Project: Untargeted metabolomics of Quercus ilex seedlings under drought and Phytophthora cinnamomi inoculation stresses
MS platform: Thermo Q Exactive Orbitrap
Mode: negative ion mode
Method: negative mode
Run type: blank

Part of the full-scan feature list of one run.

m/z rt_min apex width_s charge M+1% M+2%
144.923 7.22 2.8e6 14 - - -
181.072 7.22 2.6e5 160 - - -
201.113 7.23 9.2e5 3 1 13 -
223.095 7.23 1.7e5 3 - - -
113.556 7.24 4.4e5 3 - - -
112.419 7.24 4.3e5 6 - - -
236.096 7.24 1.2e6 3 1 14 -
116.933 7.24 1.8e5 2 - - -
101.934 7.26 2.4e6 7 - - -
112.819 7.26 3.1e5 8 - - -
261.939 7.26 1.7e5 50 - - -
112.417 7.26 4.5e5 4 - - -
113.558 7.26 4.5e5 2 - - -
115.921 7.27 3.2e6 3 - - -
140.986 7.27 3.6e5 84 - - -
113.000 7.27 1.9e5 3 - - -
96.966 7.27 1.5e5 4 - - -
99.926 7.27 6.6e5 4 - - -
112.946 7.27 3.6e5 11 - - -
112.996 7.28 2.3e5 5 - - -
128.035 7.28 1.8e5 4 - - -
113.011 7.28 1.8e5 6 - - -
117.929 7.28 2.9e6 4 - - -
113.558 7.29 2.8e5 2 - - -
507.875 7.29 1.7e5 25 - - -
149.045 7.30 1.9e5 2 - - -
116.933 7.31 1.8e5 3 - - -
78.959 7.33 2.4e6 2 - - -
99.926 7.33 7.8e5 4 - - -
117.929 7.34 2.8e6 4 - - -
209.095 7.34 6.5e5 5 - - -
174.887 7.34 1.6e5 13 - - -
78.959 7.35 2.5e6 2 - - -
116.933 7.37 1.7e5 2 - - -
99.926 7.38 7.5e5 2 - - -
118.927 7.38 6.3e5 2 - - -
248.947 7.39 1.9e5 1 - - -
78.959 7.41 2.4e6 4 - - -
89.024 7.41 9.5e5 9 - - -
112.404 7.41 1.6e5 9 - - -
